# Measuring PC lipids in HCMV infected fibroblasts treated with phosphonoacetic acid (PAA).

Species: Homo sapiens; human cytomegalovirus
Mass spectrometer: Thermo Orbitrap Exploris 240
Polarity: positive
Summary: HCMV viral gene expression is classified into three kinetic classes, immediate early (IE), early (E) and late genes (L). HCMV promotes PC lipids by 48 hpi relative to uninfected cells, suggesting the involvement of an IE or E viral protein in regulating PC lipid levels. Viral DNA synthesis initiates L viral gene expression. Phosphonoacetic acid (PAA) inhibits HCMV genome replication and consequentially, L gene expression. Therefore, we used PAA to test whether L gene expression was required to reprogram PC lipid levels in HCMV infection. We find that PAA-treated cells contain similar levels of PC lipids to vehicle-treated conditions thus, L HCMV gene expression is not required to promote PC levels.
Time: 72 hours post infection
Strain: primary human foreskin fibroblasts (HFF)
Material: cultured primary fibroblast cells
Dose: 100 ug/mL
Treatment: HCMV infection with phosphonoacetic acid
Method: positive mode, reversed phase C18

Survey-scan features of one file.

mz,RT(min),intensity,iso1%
513.842,0.84,7.2e4,-
513.843,1.23,9.3e4,21
365.105,1.47,7.3e4,-
751.749,1.49,7.6e4,-
742.799,1.50,7.9e4,-
760.624,1.52,3.2e5,-
747.755,1.52,1.6e5,-
956.318,1.52,1.4e5,-
748.716,1.52,1.4e5,-
1298.155,1.52,1.2e5,-
1288.243,1.52,1.0e5,-
773.567,1.52,8.2e4,-
666.525,1.52,6.8e4,-
782.442,1.54,3.7e5,-
761.660,1.54,1.9e5,-
372.738,1.54,1.8e5,-
771.570,1.54,1.7e5,-
756.704,1.54,1.5e5,-
749.752,1.54,1.3e5,-
1304.071,1.54,9.2e4,-
743.761,1.54,7.8e4,-
776.452,1.54,6.7e4,-
836.407,1.54,6.6e4,-
1294.160,1.54,6.3e4,-
759.663,1.55,2.8e5,-
1016.274,1.55,9.7e4,-
1018.271,1.55,7.1e4,-
767.576,1.57,3.9e5,-
220.118,1.57,3.6e5,12
772.532,1.57,3.6e5,-
769.573,1.57,3.2e5,-
770.535,1.57,3.2e5,15
758.627,1.57,1.8e5,-
763.582,1.57,1.6e5,-
902.354,1.57,1.0e5,-
370.741,1.57,1.0e5,-
1297.194,1.57,8.2e4,-
1020.269,1.57,7.4e4,-
664.528,1.57,6.5e4,-
780.445,1.58,3.4e5,-
757.666,1.58,3.2e5,-
775.490,1.58,3.2e5,14
765.579,1.58,3.0e5,-
755.669,1.58,3.0e5,-
764.618,1.58,2.9e5,-
774.529,1.58,2.8e5,-
752.710,1.58,2.8e5,-
754.707,1.58,2.3e5,-
781.481,1.58,2.0e5,-
958.315,1.58,1.8e5,-
753.671,1.58,1.8e5,-
898.360,1.58,1.7e5,-
374.735,1.58,1.5e5,-
900.356,1.58,1.5e5,-
768.538,1.58,1.4e5,-
1295.196,1.58,1.4e5,-
842.398,1.58,1.4e5,-
840.401,1.58,1.3e5,-
1300.151,1.58,1.1e5,-
1293.200,1.58,1.1e5,-
844.395,1.58,1.1e5,-
1303.109,1.58,1.0e5,-
1296.157,1.58,9.7e4,-
1314.056,1.58,9.5e4,-
1292.237,1.58,8.8e4,-
722.487,1.58,8.4e4,61
1285.285,1.58,8.3e4,-
1286.247,1.58,8.2e4,-
1299.116,1.58,7.3e4,-
1284.249,1.58,7.2e4,-
1287.283,1.58,7.1e4,-
242.100,1.58,6.7e4,-
762.621,1.60,4.4e5,-
777.487,1.60,3.9e5,-
750.713,1.60,2.5e5,-
254.824,1.60,2.1e5,-
776.526,1.60,1.8e5,-
432.694,1.60,1.6e5,-
370.295,1.60,1.5e5,33
488.655,1.60,1.4e5,-
1310.061,1.60,1.3e5,-
745.757,1.60,1.3e5,-
896.363,1.60,1.1e5,-
954.321,1.60,1.0e5,-
492.649,1.60,9.3e4,-
763.657,1.60,8.4e4,-
1014.277,1.60,7.3e4,-
1280.331,1.60,7.1e4,-
951.363,1.60,6.7e4,-
546.614,1.60,6.5e4,-
740.802,1.60,6.3e4,-
766.615,1.62,1.9e5,-
430.697,1.62,1.8e5,-
320.295,1.62,1.6e5,-
960.312,1.62,1.3e5,-
414.270,1.62,1.3e5,-
788.434,1.62,1.1e5,-
309.127,1.62,8.0e4,-
790.430,1.62,6.5e4,-
259.152,1.62,6.3e4,-
779.484,1.63,3.0e5,-
256.821,1.63,2.7e5,-
239.225,1.63,1.7e5,16
1308.065,1.63,1.6e5,-
838.404,1.63,1.2e5,-
1283.287,1.63,1.1e5,-
1291.201,1.63,1.0e5,-
778.523,1.63,9.0e4,-
783.478,1.63,8.8e4,-
779.965,1.63,8.0e4,50
1278.333,1.63,6.6e4,-
1279.295,1.63,6.4e4,-
786.436,1.65,1.7e5,-
1305.106,1.65,9.0e4,-
1301.113,1.65,8.7e4,-
781.553,1.65,7.7e4,-
486.658,1.65,7.2e4,-
606.570,1.65,6.5e4,-
1324.038,1.65,6.3e4,-
725.483,1.65,6.2e4,-
784.439,1.67,3.2e5,-
356.280,1.67,2.5e5,-
778.449,1.67,1.7e5,-
1306.067,1.67,1.3e5,-
490.652,1.67,1.2e5,-
548.611,1.67,1.0e5,-
331.209,1.67,9.4e4,-
793.460,1.67,9.3e4,-
962.309,1.67,9.2e4,-
1307.104,1.67,9.2e4,-
307.154,1.67,8.6e4,-
316.776,1.67,8.5e4,-
800.414,1.67,8.2e4,-
1281.291,1.67,7.7e4,-
724.484,1.67,7.5e4,-
550.608,1.67,6.7e4,-
791.464,1.67,6.7e4,-
773.493,1.68,1.8e5,-
215.125,1.68,1.3e5,-
1312.060,1.68,1.1e5,-
434.691,1.68,1.0e5,-
376.732,1.68,8.7e4,-
1290.240,1.68,8.6e4,-
783.550,1.68,8.5e4,-
785.547,1.68,8.4e4,-
768.612,1.68,7.6e4,-
1302.148,1.68,6.4e4,-
273.167,1.70,4.0e5,14
258.818,1.70,1.5e5,-
314.779,1.70,1.2e5,-
428.700,1.70,8.7e4,-
778.595,1.70,6.6e4,-
315.178,1.71,8.6e4,-
795.457,1.71,7.0e4,-
788.506,1.71,7.0e4,-
431.095,1.73,7.8e5,27
367.132,1.73,2.3e5,19
348.326,1.73,1.9e5,-
251.185,1.73,1.7e5,-
450.137,1.75,2.1e5,-
798.416,1.75,1.1e5,-
233.078,1.78,7.4e4,-
241.105,1.78,6.8e4,-
226.180,1.79,2.9e5,-
312.782,1.79,7.4e4,-
207.102,1.79,7.4e4,-
295.064,1.81,8.6e4,-
261.110,1.81,8.6e4,-
401.073,1.81,8.0e4,-
293.196,1.81,7.5e4,-
796.420,1.83,7.2e4,-
640.070,1.84,8.3e4,-
214.090,1.86,9.6e4,-
277.986,1.86,8.0e4,-
243.120,1.86,6.5e4,-
274.142,1.87,8.8e4,-
440.212,1.92,6.3e4,-
274.274,1.94,1.7e5,-
272.295,1.94,6.6e4,-
245.051,1.96,5.2e5,-
203.004,1.96,3.8e5,-
277.180,1.96,2.7e5,17
453.073,1.96,1.9e5,31
576.108,1.96,1.4e5,-
218.019,1.96,1.4e5,-
221.117,1.96,1.3e5,-
442.337,1.96,1.3e5,-
527.055,1.96,1.1e5,-
233.032,1.96,1.0e5,-
259.066,1.96,9.5e4,-
309.227,1.96,9.1e4,-
200.008,1.96,8.9e4,-
501.383,1.96,8.6e4,-
474.094,1.96,8.4e4,-
596.200,1.96,7.8e4,-
470.099,1.96,7.6e4,-
276.986,1.97,4.6e5,-
227.040,1.97,4.4e5,-
379.000,1.97,3.2e5,22
225.196,1.97,2.9e5,19
364.984,1.97,2.8e5,-
502.126,1.97,2.7e5,-
332.958,1.97,2.6e5,-
350.969,1.97,2.3e5,-
246.976,1.97,2.1e5,-
425.042,1.97,1.7e5,-
335.185,1.97,1.6e5,-
327.008,1.97,1.5e5,-
320.032,1.97,1.5e5,-
513.040,1.97,1.5e5,-
329.005,1.97,1.4e5,-
336.953,1.97,1.3e5,-
396.117,1.97,1.3e5,-
248.955,1.97,1.3e5,-
306.017,1.97,1.3e5,-
594.119,1.97,1.2e5,-
411.026,1.97,1.1e5,-
558.188,1.97,1.1e5,-
265.180,1.97,1.0e5,-
438.164,1.97,9.3e4,-
295.190,1.97,8.8e4,-
451.140,1.97,8.7e4,-
393.291,1.97,8.6e4,-
235.133,1.97,8.5e4,-
201.006,1.97,8.3e4,-
534.061,1.97,7.2e4,51
311.185,1.97,6.8e4,-
452.982,1.97,6.8e4,-
322.937,1.97,6.6e4,-
251.164,1.97,6.5e4,-
542.593,1.97,6.5e4,-
456.977,1.97,6.4e4,-
744.797,1.97,6.4e4,-
393.016,1.99,2.5e5,-
562.092,1.99,1.9e5,-
321.030,1.99,1.3e5,-
516.141,1.99,1.1e5,28
470.993,1.99,1.0e5,-
403.233,1.99,7.9e4,-
580.103,1.99,7.5e4,-
327.141,1.99,7.4e4,-
251.047,1.99,7.2e4,-
760.094,1.99,6.9e4,-
305.211,1.99,6.6e4,-
428.053,1.99,6.4e4,-
293.175,1.99,6.4e4,-
323.095,1.99,6.4e4,-
500.379,2.00,3.0e5,-
346.974,2.00,2.0e5,-
275.007,2.00,1.7e5,-
572.204,2.00,1.3e5,-
622.150,2.00,1.3e5,43
435.322,2.00,1.1e5,36
452.180,2.00,1.0e5,-
338.342,2.00,1.0e5,-
442.068,2.00,8.8e4,-
678.213,2.00,7.6e4,-
686.112,2.00,6.9e4,-
426.221,2.00,6.5e4,-
305.017,2.02,7.8e5,-
262.970,2.02,2.5e5,-
608.134,2.02,1.7e5,-
232.034,2.02,1.3e5,-
433.331,2.02,1.3e5,-
466.195,2.02,1.3e5,-
216.965,2.02,1.1e5,-
424.951,2.02,7.0e4,-
291.002,2.04,6.2e5,-
260.991,2.04,2.5e5,-
485.009,2.04,1.5e5,36
682.117,2.04,1.3e5,39
307.014,2.04,1.1e5,-
244.996,2.04,9.5e4,-
363.216,2.04,7.9e4,-
438.967,2.04,7.4e4,-
774.110,2.04,6.5e4,-
514.040,2.04,6.3e4,-
333.049,2.05,7.9e5,16
318.942,2.05,1.7e5,-
232.960,2.05,1.4e5,-
480.211,2.05,1.2e5,-
284.295,2.07,2.4e5,22
668.101,2.07,1.2e5,48
415.211,2.07,1.1e5,-
488.110,2.07,1.1e5,-
548.077,2.07,1.0e5,-
377.093,2.07,8.5e4,-
563.093,2.07,7.5e4,-
484.635,2.07,7.3e4,-
397.010,2.07,7.0e4,-
281.175,2.07,6.7e4,-
382.102,2.07,6.3e4,-
558.421,2.08,4.7e5,-
424.148,2.08,2.1e5,-
439.057,2.08,2.1e5,-
499.024,2.08,1.7e5,-
604.139,2.08,1.5e5,-
214.024,2.08,1.0e5,-
394.016,2.08,7.5e4,-
609.135,2.08,7.4e4,-
223.133,2.08,7.0e4,-
456.084,2.10,1.3e5,-
654.086,2.10,1.0e5,-
217.107,2.10,1.0e5,-
436.306,2.10,7.6e4,-
692.228,2.10,7.1e4,-
229.001,2.10,6.4e4,-
494.227,2.12,1.2e5,-
292.999,2.12,1.0e5,-
435.062,2.12,8.6e4,-
508.242,2.12,7.7e4,-
244.191,2.12,7.6e4,-
232.039,2.12,7.0e4,-
368.718,2.12,6.3e4,-
484.115,2.13,1.1e5,40
292.001,2.13,1.1e5,-
700.127,2.13,7.0e4,-
559.424,2.15,1.5e5,-
544.173,2.15,1.2e5,-
465.377,2.15,8.2e4,-
366.721,2.15,7.7e4,-
308.762,2.15,7.6e4,-
407.031,2.16,2.1e5,-
586.220,2.16,1.1e5,51
209.190,2.20,4.3e5,18
481.104,2.20,1.2e5,30
714.143,2.20,8.1e4,55
389.111,2.21,1.0e5,-
530.157,2.23,2.5e5,-
209.154,2.23,6.3e4,-
361.080,2.24,8.1e5,14
616.463,2.24,4.7e5,40
421.047,2.24,1.7e5,-
449.078,2.24,6.5e4,-
410.133,2.28,1.2e5,23
728.158,2.28,8.0e4,-
363.077,2.29,8.5e4,-
367.238,2.31,1.6e5,-
600.235,2.31,1.3e5,-
675.508,2.33,1.1e5,-
590.124,2.34,1.4e5,-
241.038,2.34,9.2e4,-
234.162,2.34,6.6e4,-
650.181,2.39,6.8e4,-
674.505,2.41,3.3e5,-
516.141,2.41,1.8e5,33
307.248,2.41,1.3e5,-
467.088,2.41,1.3e5,-
258.147,2.41,7.4e4,-
324.194,2.42,7.8e4,-
211.169,2.42,7.1e4,-
696.132,2.44,7.7e4,48
637.167,2.44,6.4e4,56
274.094,2.45,2.2e5,-
452.180,2.47,6.6e4,-
614.251,2.50,8.2e4,-
225.209,2.50,7.6e4,-
706.244,2.50,7.1e4,-
720.260,2.50,6.7e4,-
636.166,2.52,1.6e5,-
403.127,2.52,1.5e5,23
616.176,2.53,1.1e5,-
243.017,2.55,6.9e4,-
732.547,2.58,1.7e5,41
622.150,2.62,8.8e4,39
390.170,2.74,6.9e4,-
306.765,2.79,6.2e4,-
438.164,2.81,1.7e5,-
223.064,2.83,3.2e5,-
389.111,2.84,4.5e5,16
558.188,2.86,1.1e5,32
361.080,2.87,4.4e5,15
237.185,2.89,7.4e4,-
508.242,2.94,7.4e4,-
225.043,2.99,1.4e5,-
790.589,3.02,9.0e4,-
628.267,3.04,7.3e4,43
614.251,3.04,6.7e4,-
313.143,3.05,1.9e5,-
345.185,3.05,1.4e5,27
752.515,3.12,7.8e4,-
495.120,3.12,6.7e4,-
200.201,3.16,1.4e5,-
300.290,3.16,8.8e4,20
708.489,3.16,7.7e4,-
267.172,3.16,7.6e4,-
544.173,3.18,1.8e5,37
282.279,3.18,1.8e5,-
664.197,3.18,1.0e5,-
227.022,3.18,6.9e4,-
664.463,3.20,9.2e4,40
513.842,3.23,2.6e5,-
333.335,3.25,2.9e5,-
620.437,3.25,1.0e5,-
399.251,3.26,1.5e5,21
576.410,3.26,9.2e4,-
500.371,3.29,6.9e4,26
513.843,3.34,3.0e5,-
485.811,3.34,2.1e5,-
532.384,3.34,7.5e4,41
